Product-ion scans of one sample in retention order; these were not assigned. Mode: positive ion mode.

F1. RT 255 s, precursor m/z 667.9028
    89.0612	463
    102.0697	126
    124.0838	143
    133.0887	999
    144.0794	320
    166.0944	357
    177.1170	542
    188.1088	265
    210.1227	163
    221.1453	235
    232.1369	160
    254.1504	131
    265.1736	130
    667.9042	154

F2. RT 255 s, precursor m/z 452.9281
    73.0308	153
    80.0569	105
    89.0620	547
    102.0703	228
    124.0832	304
    133.0892	999
    134.0922	81
    144.0807	204
    146.0965	114
    166.0934	176
    177.1169	588
    188.1075	170
    210.1224	86
    221.1424	107

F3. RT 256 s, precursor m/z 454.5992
    73.0296	195
    80.0552	220
    87.0452	120
    89.0608	994
    102.0690	511
    124.0817	423
    133.0881	999
    144.0788	354
    146.0942	104
    166.0919	183
    177.1148	471
    221.1427	125
    349.1888	87
    452.9190	189

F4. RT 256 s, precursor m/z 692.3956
    89.0615	19
    133.0886	75
    144.0782	44
    166.0930	70
    177.1145	32
    188.1054	61
    210.1203	33
    221.1427	16
    232.1347	34
    254.1480	32
    689.3970	27
    689.9219	56
    690.4270	33
    692.4047	999

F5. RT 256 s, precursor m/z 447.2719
    73.0296	174
    80.0556	298
    87.0451	101
    89.0605	779
    90.0645	68
    102.0692	426
    124.0827	300
    131.0715	64
    133.0880	999
    146.0966	109
    155.1015	127
    166.0947	68
    177.1145	299
    188.1066	68

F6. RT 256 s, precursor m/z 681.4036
    89.0609	480
    131.0722	75
    133.0881	999
    144.0789	530
    166.0924	580
    175.0996	72
    177.1153	711
    188.1060	356
    210.1200	135
    221.1438	228
    232.1323	114
    243.1546	67
    254.1466	116
    678.3731	116

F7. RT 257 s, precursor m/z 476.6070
    89.0593	755
    102.0682	157
    124.0797	158
    133.0853	999
    137.0618	149
    144.0759	642
    166.0895	476
    175.0873	84
    177.1133	729
    188.1031	429
    210.1170	149
    221.1376	295
    232.1295	123
    254.1424	98

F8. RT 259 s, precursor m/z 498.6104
    89.0588	48
    102.0654	10
    133.0838	54
    144.0756	57
    146.0920	8
    166.0888	49
    177.1114	31
    188.1006	35
    210.1152	14
    221.1366	13
    265.1583	9
    496.5996	272
    496.9340	188
    498.6045	999

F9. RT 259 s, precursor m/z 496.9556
    89.0580	660
    102.0651	187
    124.0807	94
    133.0844	999
    134.0884	95
    144.0759	493
    166.0876	629
    177.1099	550
    178.1148	101
    188.1013	288
    210.1161	123
    221.1358	129
    232.1268	152
    254.1395	136

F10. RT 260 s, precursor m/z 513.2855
    89.0581	69
    124.0789	13
    133.0843	73
    144.0758	56
    166.0885	61
    177.1100	45
    188.1024	46
    199.0920	12
    210.1179	19
    232.1279	12
    254.1404	19
    511.2739	239
    511.6093	159
    513.2802	999

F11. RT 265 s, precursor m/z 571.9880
    89.0594	67
    124.0794	17
    133.0857	114
    144.0772	75
    166.0902	84
    177.1135	74
    188.1042	56
    210.1171	28
    232.1308	19
    254.1440	20
    265.1674	15
    569.9819	107
    570.3176	103
    571.9872	999

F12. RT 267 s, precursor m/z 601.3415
    89.0583	304
    124.0789	144
    133.0845	656
    144.0751	305
    146.0921	95
    155.0976	89
    166.0884	245
    177.1104	292
    188.1012	146
    210.1151	106
    221.1372	107
    599.3253	119
    599.6619	109
    601.3329	999

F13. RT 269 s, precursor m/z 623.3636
    89.0572	476
    102.0649	171
    124.0776	241
    133.0825	999
    144.0731	260
    146.0898	167
    155.0955	229
    166.0863	309
    177.1082	555
    188.0985	235
    199.1208	105
    210.1117	134
    221.1330	218
    232.1240	130

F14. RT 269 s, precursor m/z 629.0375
    89.0573	529
    102.0650	142
    124.0776	295
    133.0825	999
    144.0732	450
    146.0907	172
    155.0952	185
    166.0860	519
    177.1086	641
    188.0988	371
    210.1123	211
    221.1320	202
    232.1241	185
    254.1365	135

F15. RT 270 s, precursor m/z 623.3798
    80.0506	119
    87.0400	120
    89.0556	577
    102.0628	279
    124.0747	330
    133.0797	999
    144.0710	91
    146.0866	172
    155.0918	280
    166.0825	114
    177.1042	458
    188.0952	92
    199.1167	96
    221.1297	168

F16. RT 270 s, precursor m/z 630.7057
    89.0554	566
    102.0627	160
    124.0747	263
    133.0795	999
    144.0702	446
    146.0873	132
    155.0924	152
    166.0830	430
    168.1010	102
    177.1036	734
    188.0953	320
    210.1073	246
    221.1288	259
    232.1203	133

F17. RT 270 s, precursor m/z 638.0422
    80.0507	101
    89.0552	476
    102.0624	201
    124.0750	249
    133.0795	999
    144.0704	213
    146.0869	170
    155.0922	221
    166.0827	182
    177.1046	578
    188.0951	167
    199.1168	107
    210.1073	79
    221.1286	201

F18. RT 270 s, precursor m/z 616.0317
    89.0553	589
    102.0625	121
    124.0740	219
    133.0800	999
    144.0700	440
    146.0875	176
    155.0928	312
    166.0831	282
    175.0879	112
    177.1045	682
    188.0942	192
    210.1064	119
    221.1285	191
    232.1186	126

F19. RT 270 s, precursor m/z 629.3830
    89.0552	716
    102.0626	221
    124.0757	242
    133.0796	999
    144.0706	379
    146.0857	138
    155.0918	147
    166.0826	405
    177.1046	685
    188.0953	275
    210.1075	228
    221.1291	262
    254.1353	145
    265.1545	115

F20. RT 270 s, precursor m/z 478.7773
    73.0251	157
    80.0505	138
    87.0399	144
    89.0553	667
    102.0631	486
    124.0748	450
    131.0635	110
    133.0797	999
    134.0824	73
    146.0876	126
    155.0924	107
    166.0822	136
    177.1044	266
    221.1288	127

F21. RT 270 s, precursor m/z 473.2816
    73.0244	211
    80.0502	216
    89.0559	640
    102.0630	518
    124.0748	440
    133.0796	999
    134.0822	77
    144.0702	337
    146.0890	190
    155.0931	142
    166.0833	139
    177.1042	578
    188.0934	212
    221.1288	72

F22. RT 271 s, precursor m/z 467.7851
    73.0257	285
    80.0506	212
    87.0391	71
    89.0557	600
    90.0590	83
    102.0640	421
    124.0748	288
    133.0800	999
    134.0846	91
    146.0876	96
    155.0935	187
    166.0863	83
    168.0958	64
    177.1047	353

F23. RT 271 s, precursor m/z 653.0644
    80.0502	117
    87.0392	89
    89.0555	511
    102.0624	244
    124.0746	338
    133.0797	999
    144.0704	164
    146.0874	163
    155.0914	243
    166.0824	179
    177.1041	547
    188.0942	136
    199.1156	125
    221.1287	218

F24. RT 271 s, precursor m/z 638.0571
    80.0498	82
    87.0398	120
    89.0552	494
    102.0624	347
    124.0746	349
    131.0647	86
    133.0797	999
    146.0869	154
    155.0921	230
    166.0818	120
    177.1038	586
    188.0947	99
    199.1167	134
    221.1283	146

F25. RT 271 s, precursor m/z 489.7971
    73.0248	164
    80.0509	278
    87.0393	144
    89.0550	749
    102.0626	491
    124.0746	436
    133.0795	999
    134.0835	60
    144.0703	127
    146.0866	188
    155.0910	154
    166.0829	89
    177.1033	460
    221.1286	73

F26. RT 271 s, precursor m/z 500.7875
    73.0249	162
    80.0509	130
    89.0553	700
    102.0622	288
    124.0745	398
    133.0797	999
    144.0702	303
    146.0871	160
    155.0921	132
    166.0825	185
    177.1039	437
    188.0944	134
    210.1067	103
    221.1297	141

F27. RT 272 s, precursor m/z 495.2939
    73.0248	123
    80.0505	178
    87.0404	79
    89.0553	666
    102.0622	287
    124.0745	332
    133.0793	999
    144.0699	327
    146.0870	157
    166.0824	286
    177.1046	432
    188.0953	138
    210.1062	136
    221.1286	95

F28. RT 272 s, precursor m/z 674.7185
    89.0550	496
    102.0624	131
    124.0744	118
    133.0795	999
    144.0704	384
    155.0911	154
    166.0827	466
    177.1044	521
    188.0949	368
    210.1065	278
    221.1284	257
    232.1186	219
    254.1318	161
    673.0172	125

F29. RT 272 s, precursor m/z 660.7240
    89.0554	555
    102.0631	137
    124.0744	207
    133.0795	999
    144.0703	381
    146.0871	156
    155.0918	211
    166.0829	428
    177.1038	560
    188.0948	356
    210.1085	179
    221.1280	247
    232.1199	134
    254.1320	183

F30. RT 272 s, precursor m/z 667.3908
    87.0391	98
    89.0552	529
    102.0629	175
    124.0749	261
    133.0797	999
    144.0704	168
    146.0868	227
    155.0924	260
    166.0830	169
    177.1042	655
    188.0950	132
    199.1172	124
    221.1288	244
    232.1193	96

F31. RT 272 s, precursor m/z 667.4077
    87.0412	109
    89.0563	483
    102.0647	138
    124.0767	295
    133.0813	999
    144.0724	132
    146.0892	130
    155.0947	231
    166.0851	146
    168.1012	75
    177.1066	513
    188.0979	126
    199.1193	140
    221.1321	219

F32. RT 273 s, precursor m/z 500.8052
    73.0257	122
    80.0517	220
    87.0410	114
    89.0564	846
    102.0639	348
    124.0764	339
    133.0815	999
    144.0716	107
    146.0890	189
    155.0953	82
    166.0840	97
    177.1070	352
    188.0966	71
    221.1322	101

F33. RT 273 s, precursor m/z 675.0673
    89.0564	635
    102.0642	115
    124.0767	170
    133.0818	999
    144.0719	420
    146.0886	134
    155.0940	198
    166.0845	442
    177.1070	563
    188.0972	412
    210.1101	179
    221.1318	228
    232.1234	137
    254.1365	115

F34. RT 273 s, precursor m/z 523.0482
    89.0567	656
    102.0642	250
    124.0764	252
    133.0813	999
    144.0720	401
    146.0891	259
    155.0949	137
    166.0846	405
    177.1064	608
    188.0973	338
    210.1105	242
    221.1310	189
    521.2697	200
    521.5198	156

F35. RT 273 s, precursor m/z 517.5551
    73.0261	130
    80.0513	136
    89.0566	638
    102.0638	268
    124.0766	358
    133.0815	999
    144.0718	364
    146.0889	122
    155.0945	97
    166.0843	211
    177.1067	424
    188.0980	103
    210.1105	76
    221.1318	123

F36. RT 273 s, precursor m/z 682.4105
    87.0410	108
    89.0566	455
    102.0640	207
    124.0766	276
    133.0817	999
    144.0724	180
    146.0885	186
    155.0938	270
    166.0849	189
    168.1033	109
    177.1069	652
    188.0979	169
    199.1193	177
    221.1312	258

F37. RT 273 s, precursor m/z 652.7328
    80.0522	92
    87.0408	99
    89.0563	428
    102.0634	212
    124.0766	377
    133.0809	999
    146.0891	133
    155.0941	279
    166.0856	137
    168.1013	91
    177.1068	564
    188.0973	136
    199.1184	148
    221.1326	206

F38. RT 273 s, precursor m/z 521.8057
    73.0256	127
    80.0517	201
    87.0413	145
    89.0565	632
    102.0640	397
    124.0761	364
    133.0814	999
    144.0723	179
    146.0889	185
    155.0938	147
    166.0851	171
    177.1064	431
    188.0971	120
    221.1319	109

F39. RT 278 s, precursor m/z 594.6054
    87.0386	112
    89.0542	583
    102.0614	296
    124.0733	364
    133.0780	999
    144.0686	335
    146.0853	193
    155.0899	153
    166.0805	331
    177.1020	658
    188.0930	246
    210.1047	157
    221.1257	225
    232.1172	114

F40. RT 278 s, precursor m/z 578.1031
    73.0243	79
    80.0495	135
    87.0393	90
    89.0540	628
    102.0614	358
    124.0731	353
    133.0781	999
    144.0676	113
    146.0854	210
    155.0897	213
    166.0807	122
    168.0985	73
    177.1021	564
    221.1266	140

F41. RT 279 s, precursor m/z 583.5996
    73.0246	122
    87.0387	105
    89.0541	645
    102.0612	336
    124.0733	328
    133.0781	999
    144.0690	302
    146.0847	163
    155.0898	148
    166.0800	292
    177.1022	528
    188.0922	168
    210.1046	107
    221.1260	141

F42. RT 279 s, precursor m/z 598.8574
    80.0494	153
    87.0384	112
    89.0542	599
    102.0611	299
    124.0731	401
    131.0616	76
    133.0779	999
    144.0689	149
    146.0852	192
    155.0899	182
    166.0800	119
    177.1018	500
    188.0925	124
    221.1259	154

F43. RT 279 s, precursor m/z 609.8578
    80.0497	99
    87.0384	114
    89.0543	647
    102.0611	297
    124.0732	375
    133.0778	999
    144.0680	202
    146.0851	176
    155.0899	190
    166.0806	189
    168.0972	94
    177.1019	509
    188.0928	133
    221.1266	166

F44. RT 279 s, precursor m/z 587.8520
    73.0235	82
    80.0497	151
    87.0387	124
    89.0544	628
    102.0615	407
    124.0728	430
    133.0779	999
    144.0682	134
    146.0849	230
    155.0901	153
    166.0806	107
    177.1016	487
    188.0936	74
    221.1262	133

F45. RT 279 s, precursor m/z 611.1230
    73.0251	103
    80.0509	123
    87.0404	110
    89.0558	656
    102.0632	306
    124.0754	396
    133.0804	999
    144.0712	124
    146.0880	196
    155.0924	188
    166.0834	148
    177.1053	525
    188.0956	97
    221.1299	158

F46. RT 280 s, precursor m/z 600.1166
    80.0510	142
    87.0403	99
    89.0556	587
    102.0632	353
    124.0751	362
    133.0799	999
    144.0704	146
    146.0880	219
    155.0926	201
    166.0836	118
    168.0999	107
    177.1048	549
    199.1188	97
    221.1299	131

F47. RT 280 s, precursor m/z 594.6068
    73.0256	122
    80.0504	114
    87.0399	129
    89.0559	633
    102.0632	261
    124.0752	468
    133.0802	999
    144.0706	304
    146.0870	155
    155.0919	168
    166.0832	310
    177.1045	499
    188.0963	226
    221.1303	136

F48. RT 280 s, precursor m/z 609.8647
    80.0507	127
    87.0401	108
    89.0558	545
    102.0634	291
    124.0755	445
    133.0804	999
    144.0704	144
    146.0879	220
    155.0925	171
    166.0833	132
    177.1050	514
    188.0953	107
    199.1174	96
    221.1304	136

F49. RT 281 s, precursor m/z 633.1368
    80.0560	126
    87.0460	125
    89.0616	666
    102.0700	302
    124.0836	350
    133.0890	999
    144.0804	147
    146.0972	229
    155.1028	212
    166.0943	146
    177.1165	523
    188.1076	113
    199.1308	106
    221.1446	186

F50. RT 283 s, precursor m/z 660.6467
    89.0611	549
    102.0692	289
    124.0830	311
    133.0881	999
    144.0793	259
    146.0963	222
    155.1013	208
    166.0931	261
    168.1104	107
    177.1154	607
    188.1074	175
    210.1210	225
    221.1431	226
    232.1345	134

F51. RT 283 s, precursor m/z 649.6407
    80.0553	112
    87.0449	148
    89.0611	444
    102.0681	282
    124.0827	382
    133.0882	999
    144.0800	207
    146.0964	158
    155.1010	210
    166.0935	236
    177.1150	554
    188.1069	185
    199.1288	155
    221.1426	185

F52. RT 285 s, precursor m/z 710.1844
    87.0452	120
    89.0611	380
    102.0691	198
    124.0826	305
    133.0885	999
    146.0964	207
    155.1022	230
    166.0932	101
    168.1100	128
    177.1155	656
    188.1070	97
    199.1293	169
    221.1432	267
    265.1704	100

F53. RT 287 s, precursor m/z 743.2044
    87.0449	105
    89.0606	435
    102.0682	178
    124.0818	275
    133.0873	999
    146.0956	236
    155.1010	235
    166.0917	156
    168.1090	111
    177.1145	662
    199.1280	222
    221.1419	315
    243.1547	108
    265.1681	120

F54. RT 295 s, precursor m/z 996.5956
    89.0550	373
    124.0742	118
    133.0790	722
    177.1039	999
    190.1112	130
    199.1166	265
    210.1078	117
    219.1102	119
    221.1288	519
    232.1175	233
    243.1389	228
    265.1515	290
    309.1760	170
    353.1975	135

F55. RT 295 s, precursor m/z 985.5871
    89.0549	377
    117.0849	240
    131.0635	178
    133.0795	963
    146.0862	175
    155.0912	206
    168.0988	207
    177.1033	999
    188.0934	176
    199.1162	262
    221.1283	629
    243.1397	188
    265.1529	275
    309.1741	190

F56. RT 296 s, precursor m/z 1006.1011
    89.0548	306
    102.0632	158
    131.0649	135
    133.0795	999
    144.0701	137
    177.1046	644
    199.1145	317
    221.1287	366
    232.1212	179
    243.1389	201
    265.1543	245
    276.1423	236
    309.1775	245
    397.2264	140

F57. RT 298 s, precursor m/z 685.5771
    87.0407	140
    89.0560	458
    102.0632	245
    124.0759	394
    133.0808	999
    144.0718	200
    146.0887	311
    155.0931	206
    166.0838	210
    177.1061	679
    188.0962	195
    210.1090	162
    221.1312	268
    232.1211	153

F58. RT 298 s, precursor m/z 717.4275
    89.0561	495
    102.0634	281
    124.0761	410
    133.0808	999
    144.0720	200
    146.0883	396
    155.0941	199
    166.0838	173
    168.1010	178
    177.1058	820
    188.0969	245
    199.1195	175
    221.1304	249
    232.1208	152

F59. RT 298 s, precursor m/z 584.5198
    73.0258	150
    80.0513	257
    87.0407	158
    89.0561	742
    102.0636	523
    124.0760	536
    133.0807	999
    144.0717	246
    146.0880	258
    155.0936	177
    166.0834	231
    177.1059	563
    188.0968	170
    221.1315	151

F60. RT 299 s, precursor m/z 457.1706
    91.0520	78
    103.0528	129
    117.0685	137
    167.0815	104
    181.0986	103
    182.0949	160
    210.0875	92
    211.1093	383
    212.1129	51
    222.1010	53
    238.1201	999
    239.1231	151
    268.1305	612
    269.1318	173

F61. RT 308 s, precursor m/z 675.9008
    89.0591	817
    102.0662	370
    124.0793	763
    133.0843	999
    144.0765	250
    146.0910	593
    155.0963	390
    166.0875	344
    177.1102	764
    188.1010	371
    190.1189	163
    221.1365	219
    232.1268	172
    254.1431	333

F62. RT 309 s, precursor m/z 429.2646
    117.0687	30
    182.0929	43
    198.1357	34
    210.0902	123
    238.1207	294
    239.1247	77
    353.2458	44
    409.2035	31
    427.2156	84
    429.2622	999

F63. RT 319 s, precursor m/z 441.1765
    91.0549	35
    117.0671	111
    173.1340	31
    195.1145	68
    196.1100	435
    197.1150	120
    224.1040	61
    252.1361	999
    253.1373	250

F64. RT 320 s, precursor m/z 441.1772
    83.0891	59
    196.1125	295
    197.1107	60
    224.1031	47
    252.1374	999
    253.1427	189

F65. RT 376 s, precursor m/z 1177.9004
    339.2648	32
    357.2780	875
    358.2812	169
    359.2854	33
    375.2888	430
    376.2918	98
    393.2979	72
    767.5824	100
    768.5846	60
    785.5937	999
    786.5961	520
    787.6005	154
    788.6005	38

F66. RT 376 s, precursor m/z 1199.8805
    415.2815	975
    416.2847	246
    417.2863	35
    433.2908	75
    807.5754	999
    808.5778	518
    809.5809	144

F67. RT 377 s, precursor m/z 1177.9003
    339.2691	65
    357.2785	999
    358.2811	307
    359.2805	54
    375.2896	426
    376.2916	114
    393.2995	83
    394.2973	33
    767.5835	93
    768.5864	73
    785.5936	946
    786.5931	416
    787.5974	96

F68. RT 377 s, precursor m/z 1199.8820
    415.2809	946
    416.2871	276
    417.2838	41
    433.2892	32
    807.5752	999
    808.5787	397
    809.5846	185

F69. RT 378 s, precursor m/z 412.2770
    109.1011	114
    147.1146	63
    149.1302	68
    175.1429	93
    195.1373	94
    221.1137	59
    229.1967	59
    261.1815	84
    275.1978	106
    321.2589	65
    339.2666	88
    357.2771	999
    358.2815	207
    397.3051	106

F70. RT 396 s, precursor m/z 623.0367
    125.9883	64
    291.9399	62
    331.9529	67
    353.9496	56
    393.9705	156
    413.9776	168
    415.9713	116
    455.9863	189
    475.9986	229
    477.9898	365
    540.0049	999
    541.0114	91
    558.0168	329
    623.0331	916

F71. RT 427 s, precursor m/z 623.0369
    353.9579	43
    393.9685	117
    395.9663	54
    413.9728	111
    415.9713	91
    455.9834	134
    457.9828	92
    475.9962	204
    477.9896	266
    478.9875	41
    540.0049	912
    541.0071	99
    558.0157	259
    623.0308	999

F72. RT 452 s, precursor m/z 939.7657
    123.0413	42
    323.2533	66
    324.2591	62
    345.2374	475
    346.2353	37
    357.2337	101
    375.2370	36
    463.1462	34
    639.4880	999
    640.4926	420
    641.4943	106
    644.0217	38
    667.5031	49

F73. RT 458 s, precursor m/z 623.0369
    331.9569	76
    351.9595	59
    393.9686	134
    415.9697	112
    455.9852	128
    457.9811	73
    475.9925	184
    477.9865	271
    478.9846	63
    540.0070	811
    541.0079	61
    558.0203	333
    559.0176	57
    623.0324	999

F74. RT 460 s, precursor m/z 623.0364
    351.9580	109
    353.9577	59
    393.9704	216
    411.9792	56
    413.9797	107
    415.9696	147
    455.9846	142
    457.9890	91
    475.9908	221
    477.9887	366
    540.0054	966
    541.0087	84
    558.0192	244
    623.0317	999

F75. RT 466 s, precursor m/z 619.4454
    287.9433	53
    291.9354	82
    321.2354	66
    331.9532	69
    393.9698	153
    413.9734	117
    415.9677	113
    455.9874	170
    475.9931	154
    477.9890	264
    540.0061	999
    540.9962	104
    558.0137	303
    619.4376	199

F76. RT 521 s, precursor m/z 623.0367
    331.9533	91
    393.9693	192
    413.9773	83
    415.9719	150
    455.9899	159
    457.9801	72
    476.0010	95
    477.9881	248
    478.9918	56
    540.0042	999
    541.0068	108
    558.0167	281
    602.0216	42
    623.0315	932

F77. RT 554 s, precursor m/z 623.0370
    291.9393	68
    331.9514	65
    333.9543	46
    393.9704	142
    413.9755	133
    415.9739	152
    455.9867	165
    475.9960	64
    477.9863	353
    540.0070	758
    541.0069	110
    558.0169	238
    559.0135	61
    623.0323	999

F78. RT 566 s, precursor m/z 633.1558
    158.9661	78
    177.1171	85
    181.0850	62
    197.0765	101
    200.9490	63
    211.0901	63
    226.9549	78
    251.1256	75
    357.1473	64
    629.4735	73
    630.4706	97
    631.3259	81
    631.4888	66
    633.1476	999

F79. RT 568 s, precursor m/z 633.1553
    137.0543	40
    184.8835	38
    207.0966	45
    226.9497	62
    237.1072	40
    283.1110	34
    286.8380	31
    293.1664	44
    294.8797	41
    307.1562	36
    323.1448	58
    377.1862	36
    631.4504	50
    633.1508	999

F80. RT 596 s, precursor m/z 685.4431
    123.0432	114
    137.0543	206
    153.0526	70
    179.0649	95
    200.9588	82
    216.9203	103
    218.9232	131
    226.9502	91
    277.1417	106
    323.1462	89
    351.1789	150
    683.6011	125
    683.6608	76
    685.4421	999

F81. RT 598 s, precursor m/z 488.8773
    90.9773	281
    158.9636	836
    175.0360	199
    181.0813	206
    216.9243	552
    223.0976	251
    226.9504	999
    283.1135	274
    375.3301	261
    389.3382	265
    431.3429	353
    486.3976	405
    487.2990	258
    487.3507	542

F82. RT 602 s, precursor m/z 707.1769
    123.0359	64
    197.0745	57
    200.9492	145
    216.9246	90
    226.9525	131
    259.1372	71
    295.1560	78
    311.1515	70
    325.1645	60
    367.1693	105
    437.2160	54
    551.3206	74
    705.3619	62
    707.1711	999

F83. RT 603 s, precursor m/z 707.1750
    123.0400	109
    158.9625	95
    179.0713	58
    200.9491	101
    209.0798	66
    211.0945	60
    226.9509	104
    235.1303	50
    249.1141	50
    269.1296	60
    285.1331	49
    293.1302	59
    705.6014	54
    707.1721	999

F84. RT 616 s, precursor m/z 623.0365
    123.0419	113
    158.9642	145
    197.0758	104
    200.9464	123
    221.1181	106
    226.9493	124
    393.9695	133
    415.9696	89
    455.9854	211
    475.9911	231
    477.9946	232
    540.0101	909
    558.0142	210
    623.0361	999

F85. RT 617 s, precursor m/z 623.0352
    158.9652	163
    193.0892	126
    216.9256	201
    226.9520	325
    253.1042	139
    253.1420	125
    393.9717	266
    455.9889	125
    457.9881	141
    475.9989	153
    477.9868	169
    540.0074	925
    558.0212	222
    623.0352	999

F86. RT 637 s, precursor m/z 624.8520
    226.9516	65
    477.9876	43
    540.0070	136
    558.0147	36
    622.0339	999
    623.0308	146

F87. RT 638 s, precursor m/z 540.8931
    123.0414	122
    164.0811	101
    165.0547	93
    181.0827	172
    195.0973	153
    200.9519	999
    205.0435	125
    208.8912	121
    216.9242	107
    226.9504	113
    235.1307	89
    237.1113	178
    336.9292	92
    539.2810	180

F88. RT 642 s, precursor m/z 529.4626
    80.9456	65
    90.9759	306
    123.0382	137
    158.9642	252
    175.0340	61
    179.0701	61
    195.0987	62
    200.9501	153
    209.0776	135
    226.9533	103
    251.1288	68
    307.1516	98
    527.4412	161
    529.4623	999

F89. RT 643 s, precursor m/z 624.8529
    90.9749	35
    123.0394	42
    193.0859	40
    197.0765	41
    216.9229	56
    218.9182	42
    226.9508	74
    475.9984	43
    477.9937	32
    540.0106	147
    558.0223	48
    622.0317	999
    623.0381	171

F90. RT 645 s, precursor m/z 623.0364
    158.9674	133
    179.0677	135
    197.0757	120
    216.9231	233
    226.9518	221
    237.1094	97
    413.9807	198
    455.9882	134
    476.0034	198
    477.9944	274
    540.0098	999
    541.0135	134
    558.0216	257
    623.0321	740

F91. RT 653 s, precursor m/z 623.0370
    137.0562	120
    158.9667	100
    181.0840	100
    200.9531	208
    216.9236	309
    226.9506	655
    293.1341	103
    311.1506	131
    323.1468	108
    352.9003	169
    420.8936	124
    621.3049	134
    621.3502	100
    623.0414	999

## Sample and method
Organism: Homo sapiens
Mass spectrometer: maXis
Clinical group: ulcerative colitis
Material: feces
Study: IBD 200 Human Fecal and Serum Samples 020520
